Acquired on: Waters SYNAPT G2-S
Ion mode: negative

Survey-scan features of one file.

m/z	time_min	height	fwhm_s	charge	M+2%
210.9558	0.12	1.3e2	5	-	-
279.1657	0.14	2.0e2	7	-	-
365.2341	0.14	1.2e2	8	-	-
299.2018	0.14	1.0e2	5	-	-
247.1720	0.15	1.6e2	10	-	-
423.2244	0.15	1.5e2	4	-	-
239.0224	0.15	1.1e2	11	-	-
349.2395	0.17	1.8e2	15	-	-
208.9766	0.17	1.8e2	10	-	-
207.0703	0.17	1.3e2	7	-	-
298.2441	0.17	8.4e1	6	-	-
340.2005	0.22	1.9e2	8	-	-
425.3622	0.22	1.4e2	7	-	-
295.2310	0.22	1.2e2	8	-	-
239.2031	0.24	2.3e2	11	-	-
297.0455	0.24	1.2e2	11	-	-
471.3351	0.24	9.6e1	8	-	-
241.1446	0.24	9.5e1	7	-	-
298.1557	0.24	8.0e1	10	-	-
257.2415	0.25	3.0e2	7	-	-
294.1836	0.25	1.6e2	12	-	-
397.1677	0.25	1.0e2	15	-	-
187.0960	0.25	9.5e1	11	-	-
309.2075	0.25	8.7e1	8	-	-
187.1334	0.27	8.7e1	7	-	-
295.1896	0.29	1.0e2	10	-	-
297.2787	0.30	2.2e2	6	-	-
423.2191	0.30	1.5e2	6	-	-
262.8685	0.30	9.6e1	11	-	-
225.0074	0.30	7.4e1	11	-	-
269.0322	0.32	1.3e2	12	-	-
391.2504	0.32	1.2e2	11	-	-
160.9304	0.32	8.3e1	12	-	-
305.2487	0.34	1.4e2	17	-	-
225.0244	0.34	1.2e2	5	-	-
219.1018	0.34	8.3e1	19	-	-
152.9155	0.36	1.8e2	11	-	-
327.1810	0.36	1.3e2	12	-	-
360.2388	0.36	1.2e2	17	-	-
275.1650	0.36	1.2e2	9	-	-
323.1894	0.36	9.9e1	8	-	-
267.0545	0.37	1.5e2	32	-	-
177.0914	0.37	1.4e2	27	-	-
313.2181	0.37	1.3e2	17	-	-
298.2488	0.37	1.2e2	11	-	-
279.1650	0.39	2.1e2	8	-	-
268.2395	0.39	1.4e2	8	-	-
310.1769	0.39	1.0e2	16	-	-
367.3589	0.39	8.2e1	6	-	-
247.1698	0.41	1.8e2	10	-	-
324.2267	0.41	1.5e2	5	-	-
102.9555	0.42	1.2e2	6	-	-
128.0347	0.42	8.9e1	6	-	-
208.1431	0.44	2.1e2	22	-	-
341.1967	0.44	1.2e2	12	-	-
171.1384	0.44	1.1e2	18	-	-
402.8067	0.44	1.1e2	13	-	-
499.3690	0.46	1.2e2	9	-	-
294.1814	0.47	2.1e2	8	-	-
269.0337	0.47	1.6e2	24	-	-
224.9049	0.47	1.3e2	8	-	-
457.3162	0.47	1.1e2	39	-	-
311.0733	0.49	2.0e2	8	-	-
310.2830	0.49	1.5e2	33	-	-
180.1108	0.49	1.1e2	17	-	-
167.0708	0.51	2.0e2	6	-	-
215.0532	0.51	1.2e2	24	-	-
249.1149	0.51	9.0e1	8	-	-
313.1741	0.52	7.7e1	9	-	-
225.1510	0.56	1.9e2	14	-	-
422.3119	0.56	1.5e2	13	-	-
205.1616	0.56	1.1e2	16	-	-
235.1605	0.56	1.0e2	19	-	-
278.1844	0.56	8.6e1	9	-	-
326.1903	0.57	3.2e2	14	-	-
178.9145	0.57	1.9e2	5	-	-
422.3163	0.57	1.6e2	21	-	-
225.1459	0.57	1.4e2	8	-	-
397.1638	0.59	2.2e2	12	-	-
180.9123	0.59	2.0e2	17	-	-
213.1852	0.59	1.8e2	13	-	-
298.2457	0.59	1.3e2	15	-	-
485.3522	0.59	1.3e2	12	-	-
150.9884	0.59	1.2e2	6	-	-
315.2558	0.61	1.8e2	8	-	-
669.4603	0.61	1.4e2	12	-	-
271.2294	0.63	2.3e2	3	-	-
208.9763	0.63	1.7e2	14	-	-
309.2085	0.63	1.5e2	12	-	-
324.2236	0.63	1.2e2	6	-	-
305.2495	0.63	1.1e2	6	-	-
425.3640	0.63	9.9e1	18	-	-
313.1669	0.64	1.5e2	9	-	-
425.1967	0.64	9.1e1	9	-	-
269.2144	0.64	8.0e1	5	-	-
151.0400	0.66	3.3e2	13	-	-
311.0692	0.66	3.2e2	6	-	-
201.0370	0.66	2.4e2	20	-	-
167.0671	0.66	1.9e2	15	-	-
102.9555	0.66	1.2e2	13	-	-
425.2549	0.66	9.2e1	9	-	-
148.9798	0.69	1.8e2	11	-	-
466.3112	0.69	1.6e2	15	-	-
225.1851	0.69	1.3e2	5	-	-
352.2552	0.69	1.3e2	8	-	-
471.3331	0.69	1.0e2	9	-	-
383.3143	0.71	1.6e2	6	-	-
423.2219	0.71	1.6e2	7	-	-
112.9853	0.73	1.4e2	9	-	-
343.2131	0.73	1.0e2	7	-	-
297.1539	0.74	2.4e2	7	-	-
247.1708	0.74	1.7e2	8	-	-
383.3195	0.74	1.7e2	26	-	-
527.4009	0.74	1.3e2	17	-	-
263.1305	0.74	1.2e2	7	-	-
267.1564	0.76	1.2e2	7	-	-
351.2208	0.76	1.2e2	4	-	-
205.1603	0.76	1.1e2	9	-	-
293.2489	0.76	7.7e1	7	-	-
244.8871	0.78	1.2e2	5	-	-
210.9552	0.78	1.0e2	10	-	-
213.1864	0.81	1.1e2	10	-	-
321.2157	0.83	2.2e2	9	-	-
242.1758	0.85	1.7e2	10	-	-
298.2464	0.85	1.6e2	9	-	-
669.4593	0.86	1.1e2	12	-	-
213.1864	0.88	1.1e2	10	-	-
201.0383	0.90	2.2e2	17	-	-
271.2257	0.91	1.8e2	8	-	-
